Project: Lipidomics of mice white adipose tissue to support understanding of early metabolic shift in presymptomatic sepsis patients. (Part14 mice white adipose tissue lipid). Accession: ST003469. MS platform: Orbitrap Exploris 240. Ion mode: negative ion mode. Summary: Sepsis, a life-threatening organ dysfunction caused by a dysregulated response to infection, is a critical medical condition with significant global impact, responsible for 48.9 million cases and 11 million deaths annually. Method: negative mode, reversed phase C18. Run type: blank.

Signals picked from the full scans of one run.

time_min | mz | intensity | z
3.95 | 715.125 | 1.0e6 | 1
3.95 | 831.093 | 4.5e5 | 1
3.95 | 839.990 | 3.7e5 | 1
3.95 | 850.017 | 3.0e5 | 1
3.95 | 831.959 | 1.7e5 | 1
3.95 | 829.961 | 1.4e5 | 1
4.01 | 850.038 | 1.1e5 | 1
4.02 | 671.099 | 8.6e5 | 1
4.02 | 297.047 | 4.1e5 | -
4.02 | 219.892 | 2.7e5 | -
4.02 | 412.192 | 2.5e5 | 1
4.02 | 797.126 | 2.1e5 | 1
4.02 | 875.142 | 1.8e5 | 1
4.02 | 447.064 | 1.6e5 | -
4.02 | 383.189 | 1.5e5 | -
4.03 | 731.066 | 8.5e5 | 1
4.03 | 641.107 | 7.3e5 | 1
4.03 | 804.104 | 6.4e5 | 1
4.03 | 505.051 | 5.7e5 | 1
4.03 | 448.099 | 4.2e5 | 1
4.03 | 454.134 | 3.2e5 | 1
4.03 | 519.103 | 2.9e5 | 1
4.03 | 203.087 | 2.8e5 | -
4.03 | 743.139 | 2.7e5 | -
4.03 | 744.137 | 2.7e5 | 1
4.03 | 221.889 | 2.7e5 | -
4.03 | 849.110 | 2.1e5 | -
4.03 | 850.111 | 1.8e5 | 1
4.03 | 402.163 | 1.5e5 | -
4.03 | 860.064 | 1.4e5 | 1
4.03 | 965.081 | 1.1e5 | 1
4.04 | 748.146 | 9.2e5 | 1
4.04 | 803.103 | 7.3e5 | -
4.04 | 667.141 | 4.6e5 | 1
4.04 | 685.151 | 4.4e5 | 1
4.04 | 821.117 | 2.5e5 | 1
4.04 | 365.884 | 1.7e5 | -
4.04 | 711.148 | 1.5e5 | 1
4.04 | 203.074 | 1.1e5 | -
4.05 | 755.114 | 9.5e5 | 1
4.05 | 725.122 | 5.8e5 | -
4.05 | 782.073 | 1.6e5 | 1
4.05 | 973.975 | 1.3e5 | 1
4.05 | 920.033 | 1.3e5 | 1
4.05 | 984.005 | 1.2e5 | 1
4.05 | 772.044 | 1.1e5 | 1
4.06 | 416.074 | 1.2e5 | -
4.07 | 832.076 | 2.0e5 | 1
4.07 | 731.158 | 1.8e5 | -
4.07 | 732.158 | 1.4e5 | 1
4.08 | 824.041 | 2.0e5 | -
4.08 | 903.152 | 1.1e5 | 1
4.09 | 546.174 | 5.4e5 | 1
4.09 | 655.159 | 4.7e5 | 1
4.09 | 922.077 | 2.2e5 | 1
4.09 | 550.168 | 1.5e5 | -
4.09 | 645.130 | 1.3e5 | -
4.10 | 802.142 | 7.1e5 | 1
4.10 | 510.197 | 5.6e5 | 1
4.12 | 431.032 | 3.7e5 | 1
4.12 | 846.011 | 2.7e5 | 1
4.12 | 719.149 | 2.2e5 | -
4.12 | 817.075 | 2.1e5 | -
4.12 | 521.082 | 2.0e5 | 1
4.12 | 816.074 | 2.0e5 | -
4.12 | 593.122 | 1.9e5 | 1
4.12 | 720.150 | 1.9e5 | -
4.12 | 824.061 | 1.6e5 | 1
4.12 | 806.045 | 1.5e5 | 1
4.12 | 896.083 | 1.4e5 | 1
4.12 | 841.072 | 1.3e5 | -
4.12 | 298.047 | 1.3e5 | -
4.12 | 870.048 | 1.3e5 | 1
4.12 | 321.904 | 1.1e5 | -
4.12 | 842.074 | 1.1e5 | 1
4.13 | 721.147 | 1.4e5 | -
4.13 | 831.041 | 1.4e5 | 1
4.13 | 1350.247 | 1.2e5 | 1
4.13 | 731.177 | 1.1e5 | -
4.14 | 746.118 | 2.2e5 | 1
4.14 | 1352.246 | 2.0e5 | 1
4.15 | 768.109 | 7.8e5 | 1
4.15 | 762.072 | 4.6e5 | 1
4.15 | 836.003 | 2.8e5 | 1
4.15 | 745.116 | 2.7e5 | -
4.15 | 772.133 | 2.5e5 | 1
4.15 | 834.003 | 2.4e5 | 1
4.15 | 844.037 | 2.3e5 | 1
4.15 | 756.082 | 2.2e5 | 1
4.15 | 1300.293 | 1.4e5 | 1
4.15 | 859.110 | 1.3e5 | 1
4.15 | 815.082 | 1.3e5 | -
4.15 | 753.208 | 1.2e5 | 1
4.15 | 763.027 | 1.2e5 | 1
4.15 | 782.161 | 1.2e5 | -
4.16 | 742.018 | 9.2e5 | 1
4.16 | 1290.263 | 3.8e5 | 1
4.16 | 754.039 | 2.9e5 | 1
4.16 | 711.161 | 2.8e5 | 1
4.16 | 798.034 | 2.0e5 | 1
